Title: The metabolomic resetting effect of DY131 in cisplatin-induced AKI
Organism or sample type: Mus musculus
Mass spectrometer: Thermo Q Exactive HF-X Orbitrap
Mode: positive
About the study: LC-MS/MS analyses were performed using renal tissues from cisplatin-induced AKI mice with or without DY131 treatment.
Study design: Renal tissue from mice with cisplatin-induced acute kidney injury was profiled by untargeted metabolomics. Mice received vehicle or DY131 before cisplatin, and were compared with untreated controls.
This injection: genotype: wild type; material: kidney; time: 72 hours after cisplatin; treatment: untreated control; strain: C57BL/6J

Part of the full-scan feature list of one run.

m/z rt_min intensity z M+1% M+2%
120.1 3.37 8.9e4 - - -
315.2 3.38 1.6e5 - - -
580.4 3.38 1.4e5 - - -
139.1 3.38 1.2e5 - - -
96.0 3.38 1.0e5 - - -
198.1 3.40 3.1e5 - - -
464.4 3.40 2.5e5 - - -
256.1 3.40 1.3e5 - - -
324.1 3.40 1.0e5 - - -
143.1 3.40 9.1e4 - - -
141.1 3.40 8.8e4 - - -
608.5 3.40 8.4e4 - - -
118.1 3.40 8.3e4 - - -
590.3 3.40 8.3e4 - - -
228.2 3.40 8.1e4 - - -
310.2 3.40 6.4e4 - - -
242.1 3.40 5.5e4 - - -
759.6 3.41 3.2e5 - - -
211.1 3.41 1.9e5 - - -
214.1 3.41 1.8e5 - - -
170.1 3.41 8.7e4 - - -
237.2 3.41 7.8e4 - - -
339.1 3.41 7.4e4 - - -
186.0 3.41 7.0e4 - - -
153.1 3.43 1.0e5 - - -
436.4 3.45 2.5e5 - - -
156.1 3.45 1.8e5 - - -
717.6 3.46 3.1e5 1 58 -
370.3 3.46 3.0e5 - - -
382.3 3.46 2.5e5 - - -
328.2 3.46 1.4e5 - - -
741.5 3.48 3.3e5 1 53 -
86.1 3.48 3.2e5 - - -
721.5 3.48 3.0e5 - - -
723.0 3.48 2.7e5 - - -
390.8 3.48 2.6e5 - - -
722.0 3.48 2.4e5 - - -
392.3 3.48 2.2e5 - - -
739.5 3.48 1.5e5 - - -
245.2 3.48 1.4e5 - - -
383.8 3.48 1.2e5 - - -
370.8 3.48 1.0e5 - - -
391.2 3.49 1.3e5 - - -
256.3 3.49 1.2e5 - - -
144.0 3.51 2.9e5 - - -
508.4 3.51 2.4e5 - - -
226.2 3.51 1.9e5 - - -
860.6 3.52 3.4e5 - - -
408.3 3.52 2.9e5 - - -
312.1 3.52 7.7e4 - - -
566.3 3.54 3.3e5 - - -
608.5 3.54 3.2e5 - - -
230.1 3.54 1.6e5 - - -
180.1 3.54 9.0e4 - - -
344.3 3.55 2.1e5 - - -
267.1 3.55 1.1e5 - - -
580.4 3.57 3.1e5 - - -
504.3 3.57 2.3e5 - - -
609.5 3.57 2.2e5 - - -
337.1 3.57 6.9e4 - - -
341.3 3.58 2.6e5 - - -
298.1 3.60 2.4e5 - - -
884.5 3.60 1.9e5 1 77 -
166.1 3.61 2.8e5 - - -
226.2 3.61 2.1e5 - - -
100.1 3.61 1.6e5 - - -
350.2 3.61 1.5e5 - - -
80.0 3.61 3.7e4 - - -
122.5 3.63 1.5e5 - - -
199.1 3.63 1.1e5 - - -
96.0 3.63 5.5e4 - - -
91.0 3.63 4.3e4 - - -
834.5 3.64 2.8e5 - - -
231.2 3.64 1.5e5 - - -
575.5 3.67 3.2e5 1 53 -
542.3 3.69 2.6e5 - - -
337.3 3.69 2.4e5 - - -
333.1 3.69 2.2e5 - - -
274.2 3.69 1.4e5 - - -
152.1 3.69 9.0e4 - - -
594.3 3.72 2.0e5 - - -
313.3 3.72 1.2e5 - - -
118.1 3.72 6.7e4 - - -
760.5 3.73 2.7e5 1 56 -
762.5 3.73 2.3e5 - - -
341.3 3.75 3.3e5 - - -
87.1 3.75 3.1e5 - - -
577.5 3.75 1.5e5 - - -
342.2 3.75 1.4e5 - - -
339.3 3.76 1.9e5 - - -
504.3 3.78 3.3e5 - - -
414.3 3.78 2.4e5 - - -
200.0 3.78 7.6e4 - - -
117.1 3.78 2.3e4 - - -
758.6 3.79 1.3e5 - - -
254.1 3.79 6.7e4 - - -
162.1 3.79 4.0e4 - - -
313.3 3.81 2.9e5 - - -
412.3 3.81 1.4e5 - - -
108.1 3.81 1.1e5 - - -
